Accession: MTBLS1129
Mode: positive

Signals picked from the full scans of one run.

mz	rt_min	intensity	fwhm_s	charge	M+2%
796.901	4.19	4.7e3	2	-	-
674.597	4.19	4.5e3	2	-	-
805.507	4.19	4.4e3	2	-	-
587.093	4.19	4.2e3	2	-	-
576.208	4.19	4.1e3	1	-	-
815.502	4.19	3.8e3	2	-	-
587.512	4.20	7.3e3	2	-	-
587.796	4.20	7.0e3	2	-	-
682.421	4.20	6.8e3	2	3	-
588.216	4.20	6.2e3	2	-	-
581.506	4.20	6.1e3	2	-	-
575.924	4.20	5.9e3	2	-	-
213.145	4.20	4.9e3	1	-	-
675.753	4.20	4.8e3	1	-	-
600.095	4.20	7.5e3	1	-	-
593.946	4.20	6.4e3	2	-	-
593.801	4.20	6.1e3	2	-	-
600.942	4.20	5.1e3	2	-	-
594.365	4.20	4.4e3	1	-	-
682.260	4.20	3.6e3	2	-	-
689.757	4.21	5.2e3	2	-	-
697.108	4.21	4.9e3	2	-	-
606.524	4.21	4.4e3	2	-	-
601.083	4.21	3.6e3	1	-	-
357.138	4.21	5.0e3	3	-	-
487.155	4.21	4.5e3	2	-	-
612.810	4.21	4.3e3	2	-	-
787.605	4.22	5.3e3	3	-	-
177.951	4.24	5.2e3	14	-	-
382.154	4.25	1.1e4	2	-	-
307.180	4.25	3.8e3	1	-	-
782.566	4.25	4.9e3	17	-	-
219.899	4.25	3.5e3	5	-	-
272.936	4.26	7.9e3	4	-	-
782.556	4.26	4.2e3	3	-	-
356.076	4.26	3.9e3	2	-	-
255.010	4.26	3.5e3	5	-	-
929.040	4.27	1.6e4	4	-	-
752.555	4.27	5.2e3	18	-	-
929.218	4.27	1.4e4	3	-	-
851.955	4.27	9.2e3	5	-	-
929.407	4.27	7.5e3	4	-	-
189.122	4.27	4.5e3	3	-	-
470.137	4.28	4.4e3	2	-	-
929.131	4.28	1.4e4	3	-	-
786.266	4.28	8.3e3	3	3	-
786.423	4.28	6.7e3	3	-	-
439.162	4.28	5.9e3	3	-	-
929.575	4.28	4.1e3	3	-	-
255.942	4.29	1.1e4	3	-	-
202.215	4.29	1.1e4	2	-	-
290.073	4.29	1.0e4	4	-	-
852.127	4.29	4.7e3	4	-	-
292.073	4.29	4.7e3	2	-	-
104.008	4.30	3.8e3	19	-	-
115.959	4.31	4.1e3	5	-	-
353.228	4.31	8.0e3	3	-	-
126.990	4.31	4.1e3	8	-	-
369.194	4.31	3.9e3	3	-	-
786.601	4.32	6.1e3	12	-	-
272.933	4.32	7.7e3	3	-	-
786.182	4.34	4.2e3	2	-	-
262.236	4.34	1.3e4	3	-	-
272.936	4.34	8.0e3	5	-	-
918.216	4.35	3.7e3	2	-	-
199.183	4.35	1.3e4	2	-	-
282.903	4.36	3.5e3	8	-	-
219.899	4.37	3.7e3	5	-	-
185.114	4.37	6.2e3	16	-	-
126.995	4.38	4.9e3	5	-	-
272.933	4.39	8.4e3	4	-	-
245.135	4.39	4.0e3	2	-	-
163.075	4.40	4.4e3	3	-	-
246.151	4.41	1.7e4	4	-	-
255.942	4.41	1.2e4	6	-	-
229.139	4.41	3.8e3	13	-	-
216.098	4.41	6.6e3	2	-	-
703.575	4.41	3.8e3	6	-	-
257.975	4.42	4.2e3	6	-	-
210.186	4.43	4.8e3	3	-	-
177.953	4.45	5.4e3	38	-	-
290.945	4.45	4.4e3	112	-	-
929.137	4.45	3.5e3	3	-	-
219.899	4.50	3.6e3	7	-	-
198.940	4.51	2.0e4	1	-	-
316.054	4.51	1.6e4	1	-	-
318.878	4.51	1.5e4	2	-	-
280.099	4.51	1.2e4	2	-	-
151.034	4.51	1.0e4	37	-	-
231.907	4.51	1.0e4	40	-	-
273.955	4.51	8.1e3	6	-	-
100.111	4.51	6.2e3	1	-	-
255.945	4.52	1.4e4	7	-	-
90.526	4.52	4.5e3	5	-	-
90.506	4.53	3.8e3	4	-	-
353.144	4.53	3.9e3	3	-	-
181.121	4.54	5.1e3	3	-	-
399.768	4.54	4.9e3	9	-	-
236.999	4.55	6.5e3	9	-	-
168.024	4.55	4.2e3	29	-	-
256.954	4.55	3.9e3	11	-	-
557.220	4.56	1.1e4	2	1	-
115.962	4.56	5.1e3	16	-	-
261.110	4.58	4.9e3	2	-	-
218.974	4.59	4.0e3	25	-	-
282.903	4.59	3.9e3	14	-	-
255.942	4.60	1.2e4	11	-	-
287.173	4.60	8.2e3	2	-	-
282.907	4.60	4.0e3	8	-	-
399.774	4.61	5.2e3	3	-	-
218.977	4.61	3.6e3	3	-	-
141.958	4.62	5.6e3	3	-	-
257.975	4.62	4.0e3	8	-	-
261.107	4.62	3.9e3	3	-	-
367.136	4.63	7.4e3	3	-	-
272.933	4.64	9.4e3	28	-	-
236.999	4.64	5.9e3	2	-	-
104.008	4.64	3.7e3	7	-	-
273.955	4.65	3.7e3	4	-	-
250.177	4.65	1.4e4	7	-	-
301.074	4.67	5.7e3	76	-	-
56.966	4.67	3.6e3	125	-	-
279.092	4.68	1.2e4	68	1	-
103.954	4.68	3.8e3	3	-	-
96.961	4.68	3.6e3	125	-	-
257.975	4.69	4.1e3	7	-	-
271.188	4.70	1.3e4	3	-	-
282.907	4.71	4.3e3	3	-	-
219.896	4.71	4.0e3	10	-	-
247.176	4.72	6.2e3	3	-	-
255.945	4.72	1.3e4	9	-	-
219.899	4.72	4.2e3	13	-	-
223.063	4.73	3.8e3	3	-	-
290.941	4.73	3.7e3	3	-	-
292.149	4.74	2.3e4	3	1	-
282.903	4.75	4.1e3	7	-	-
418.263	4.75	4.3e3	3	-	-
236.999	4.76	8.0e3	40	-	-
786.603	4.76	5.0e3	10	-	-
82.014	4.76	7.7e3	264	-	-
115.963	4.76	4.8e3	4	-	-
255.010	4.76	4.1e3	43	-	-
278.027	4.76	3.8e3	8	-	-
147.035	4.77	5.6e3	180	-	-
176.554	4.77	4.2e3	81	-	-
298.042	4.77	3.8e3	39	-	-
359.289	4.78	5.7e3	2	-	-
260.166	4.78	4.4e3	4	-	-
786.592	4.78	4.3e3	4	-	-
206.189	4.78	4.1e3	3	-	-
399.769	4.79	5.2e3	23	-	-
219.896	4.79	4.0e3	4	-	-
261.110	4.79	3.8e3	11	-	-
353.155	4.83	9.7e3	3	-	-
239.966	4.84	9.6e3	232	-	-
255.942	4.85	1.3e4	8	-	-
309.130	4.86	2.5e4	3	1	-
365.274	4.86	6.1e3	3	-	-
255.157	4.87	4.8e3	2	-	-
240.229	4.87	3.6e3	3	-	-
218.974	4.87	3.6e3	3	-	-
218.151	4.87	6.1e3	44	-	-
256.954	4.88	4.4e3	24	-	-
350.140	4.89	4.3e3	3	-	-
219.899	4.90	4.0e3	3	-	-
257.975	4.90	3.6e3	2	-	-
171.140	4.90	4.1e3	2	-	-
301.283	4.91	3.6e3	2	-	-
231.907	4.92	7.1e3	4	-	-
318.298	4.93	3.7e3	2	-	-
208.943	4.93	8.2e3	176	-	-
288.291	4.93	5.0e3	5	-	-
272.936	4.94	9.1e3	3	-	-
344.218	4.97	5.9e3	3	-	-
614.180	4.97	6.0e3	4	1	-
385.305	4.98	6.2e3	3	-	-
245.077	4.98	7.6e3	4	-	-
282.903	4.98	4.1e3	5	-	-
256.958	5.00	3.6e3	2	-	-
188.918	5.01	1.5e4	1	-	-
318.879	5.01	1.4e4	2	-	-
316.053	5.01	1.2e4	2	-	-
231.907	5.01	1.0e4	6	-	-
280.096	5.01	8.2e3	3	-	-
100.111	5.01	6.6e3	2	-	-
77.037	5.01	4.3e3	2	-	-
212.072	5.01	4.2e3	2	-	-
273.955	5.01	3.8e3	4	-	-
255.942	5.02	1.5e4	3	-	-
272.933	5.02	9.9e3	8	-	-
167.549	5.02	5.4e3	135	-	-
126.102	5.02	5.2e3	97	-	-
129.978	5.02	4.4e3	126	-	-
414.300	5.02	3.6e3	3	-	-
786.598	5.03	4.9e3	24	-	-
282.907	5.03	4.0e3	4	-	-
126.994	5.03	5.7e3	2	-	-
254.246	5.03	5.3e3	3	-	-
256.954	5.05	4.3e3	4	-	-
158.961	5.06	1.3e4	125	-	-
399.773	5.06	5.6e3	3	-	-
255.942	5.08	1.3e4	3	-	-
443.235	5.09	4.7e3	3	-	-
218.151	5.09	6.3e3	34	-	-
272.936	5.10	9.2e3	3	-	-
282.907	5.11	4.8e3	2	-	-
257.975	5.11	3.9e3	11	-	-
256.958	5.11	3.8e3	3	-	-
535.206	5.11	2.0e4	3	1	108
318.106	5.11	1.3e4	3	1	47
752.552	5.13	4.0e3	3	-	-
627.534	5.14	4.8e3	56	-	-
214.252	5.16	1.1e4	3	-	-
251.000	5.16	4.5e3	4	-	-
348.990	5.17	8.5e3	4	-	-
350.986	5.17	7.9e3	3	-	-
231.907	5.17	7.9e3	26	-	-
327.007	5.17	4.3e3	4	-	-
177.952	5.17	5.3e3	20	-	-
329.002	5.17	4.5e3	4	-	-
278.027	5.17	3.5e3	6	-	-
272.933	5.18	8.9e3	6	-	-
744.553	5.18	3.7e3	15	-	-
256.299	5.19	9.5e3	3	1	-
419.240	5.19	6.0e3	3	-	-
289.104	5.20	3.8e3	4	-	-
219.896	5.20	3.7e3	3	-	-
218.977	5.21	3.5e3	11	-	-
228.267	5.21	7.9e3	3	-	-
228.270	5.22	7.9e3	3	-	-
255.010	5.22	3.6e3	11	-	-
257.979	5.24	3.9e3	4	-	-
605.549	5.24	5.7e3	54	-	-
282.903	5.24	4.5e3	25	-	-
219.896	5.24	3.9e3	3	-	-
839.459	5.28	7.6e3	3	-	-
839.661	5.28	7.1e3	3	-	-
238.216	5.28	6.8e3	3	-	-
839.257	5.28	6.3e3	3	-	-
847.051	5.28	4.8e3	3	-	-
847.454	5.28	3.5e3	3	-	-
839.862	5.28	5.5e3	3	-	-
847.254	5.28	4.9e3	2	-	-
272.936	5.29	9.8e3	9	-	-
126.990	5.29	5.9e3	23	-	-
752.556	5.29	3.5e3	40	-	-
298.274	5.32	1.5e4	3	1	-
174.127	5.32	2.0e4	3	1	-
320.256	5.32	7.9e3	2	-	-
125.087	5.33	3.9e3	7	-	-
324.235	5.34	9.6e3	3	1	-
209.190	5.34	3.6e3	6	-	-
786.597	5.35	4.9e3	10	1	-
453.172	5.36	5.1e3	3	-	-
256.954	5.36	4.3e3	28	-	-
236.999	5.37	6.3e3	8	-	-
225.911	5.37	4.3e3	74	-	-
185.114	5.38	8.4e3	111	-	-
257.975	5.39	3.8e3	5	-	-
229.139	5.40	4.3e3	24	-	-
272.933	5.41	8.8e3	10	-	-
453.166	5.41	9.1e3	3	1	-
415.211	5.41	8.6e3	3	-	-
514.317	5.41	4.2e3	3	1	-
268.264	5.43	1.4e4	3	-	-
429.368	5.43	2.5e4	3	1	-
346.198	5.44	2.1e4	3	1	-
159.076	5.45	1.2e4	3	-	-
307.129	5.45	1.1e4	3	-	-
325.138	5.45	1.1e4	3	-	-
482.323	5.45	9.3e3	3	-	-
459.635	5.45	8.4e3	2	-	-
230.122	5.45	6.9e3	2	2	-
521.213	5.45	6.3e3	3	1	-
475.444	5.45	3.7e3	3	-	-
293.211	5.46	4.5e3	3	-	-
288.197	5.47	1.6e4	3	1	7
395.326	5.48	4.6e3	3	1	-
168.024	5.48	4.5e3	63	-	-
257.975	5.48	3.9e3	2	-	-
337.234	5.49	6.6e3	5	-	-
293.206	5.50	7.2e3	5	1	-
468.306	5.50	5.0e3	3	-	-
457.231	5.51	1.0e4	3	1	-
61.008	5.51	8.4e3	169	-	-
225.090	5.51	4.0e3	2	-	-
362.890	5.51	2.3e4	2	-	-
188.919	5.51	1.6e4	1	-	-
101.950	5.51	1.3e4	2	-	-
231.908	5.51	1.1e4	47	-	-
100.111	5.51	6.6e3	1	-	-
192.938	5.51	4.9e3	2	-	-
77.037	5.51	3.7e3	2	-	-
272.936	5.52	9.3e3	5	-	-
126.990	5.52	5.3e3	25	-	-
539.209	5.52	1.5e4	3	1	-
218.151	5.52	6.7e3	18	-	-
258.278	5.53	5.8e3	3	-	-
225.911	5.53	4.3e3	6	-	-
219.899	5.53	3.7e3	5	-	-
242.282	5.53	3.7e3	2	-	-
169.045	5.53	3.6e3	126	-	-
318.300	5.54	1.0e4	3	1	-
531.265	5.54	9.1e3	3	1	-
237.002	5.54	5.8e3	2	-	-
229.143	5.54	4.1e3	5	-	-
478.332	5.54	4.0e3	4	-	-
255.010	5.54	3.6e3	10	-	-
272.200	5.55	1.6e4	3	-	-
459.381	5.55	8.5e3	4	1	-
256.168	5.55	4.2e3	3	-	-
459.377	5.56	7.6e3	4	1	-
134.117	5.57	6.7e3	127	-	-
229.139	5.57	4.4e3	4	-	-
272.933	5.58	8.7e3	11	-	-
236.999	5.58	5.8e3	4	-	-
257.975	5.58	3.8e3	7	-	-
455.383	5.59	1.1e4	3	1	-
125.084	5.59	3.7e3	11	-	-
255.945	5.60	1.4e4	25	-	-
426.262	5.60	4.4e3	3	-	-
125.088	5.60	3.7e3	4	-	-
175.132	5.61	8.3e3	3	-	-
375.211	5.61	3.7e3	3	-	-
103.075	5.61	3.6e3	3	-	-
382.316	5.62	1.6e4	3	1	-
282.903	5.62	4.4e3	13	-	-
149.060	5.62	1.8e4	3	1	-
321.132	5.62	1.5e4	3	1	-
253.629	5.62	1.2e4	3	-	-
353.078	5.62	9.2e3	3	1	-
337.436	5.62	5.4e3	2	-	-
490.288	5.62	4.8e3	3	1	-
399.074	5.62	4.5e3	2	-	-
104.106	5.63	1.4e4	3	-	-
577.518	5.64	3.6e3	37	-	-
263.201	5.64	1.6e4	3	-	-
256.958	5.65	3.9e3	1	-	-
350.254	5.67	5.8e3	6	-	-
518.324	5.67	4.2e3	3	1	-
229.142	5.68	4.0e3	4	-	-
384.297	5.68	3.8e3	3	-	-
446.312	5.68	3.5e3	3	-	-
228.270	5.69	1.9e4	3	1	-
494.326	5.69	1.0e4	2	-	-
237.002	5.70	5.9e3	9	-	-
256.954	5.71	4.1e3	8	-	-
241.178	5.71	4.0e3	4	-	-
252.269	5.72	1.6e4	3	1	-
282.583	5.72	8.8e3	2	-	-
266.284	5.72	5.6e3	3	-	-
306.297	5.72	3.6e3	3	-	-
384.238	5.72	4.4e3	2	-	-
437.197	5.74	3.6e3	4	-	-
149.059	5.74	9.0e3	3	-	-
441.205	5.74	3.8e3	2	-	-
147.035	5.75	5.1e3	15	-	-
625.246	5.75	3.7e3	3	1	-
229.139	5.75	4.0e3	6	-	-
627.533	5.76	5.3e3	85	-	-
416.337	5.76	4.8e3	3	1	-
358.170	5.76	3.7e3	3	-	-
786.598	5.77	6.3e3	26	-	-
374.323	5.77	4.8e3	3	-	-
245.615	5.77	4.3e3	2	-	-
447.181	5.78	4.4e3	3	-	-
255.945	5.79	1.3e4	10	-	-
242.285	5.79	6.9e3	3	1	-
516.306	5.80	9.5e3	3	1	-
104.106	5.81	2.6e4	3	-	-
372.311	5.81	1.2e4	3	1	-
578.275	5.81	5.4e3	3	1	-
446.327	5.81	6.0e3	3	1	-
304.301	5.82	1.9e4	3	1	-
258.281	5.82	1.1e4	3	1	-
272.933	5.82	8.6e3	8	-	-
400.271	5.82	4.1e3	14	-	-
526.297	5.82	3.9e3	3	-	-
217.104	5.83	3.5e3	3	-	-
482.324	5.83	7.7e3	3	1	-
168.024	5.83	3.9e3	34	-	-
256.299	5.84	6.7e3	3	-	-
322.293	5.84	6.7e3	3	1	-
603.534	5.84	5.2e3	119	-	-
277.236	5.85	8.1e3	2	1	-
236.999	5.85	5.9e3	19	-	-
325.196	5.85	3.8e3	3	-	-
511.158	5.86	1.9e4	3	1	-
321.265	5.86	1.7e4	2	-	-
527.130	5.86	1.3e4	3	1	12
284.295	5.86	2.1e4	3	1	-
324.287	5.86	4.1e3	3	-	-
366.319	5.86	3.7e3	3	-	-
256.954	5.87	3.9e3	4	-	-
659.245	5.87	5.2e3	5	1	-
337.274	5.88	1.0e4	8	1	-
473.199	5.88	3.9e3	2	-	-
478.294	5.88	1.7e4	3	1	9
415.353	5.88	1.3e4	3	1	-
361.272	5.89	1.1e4	6	1	-
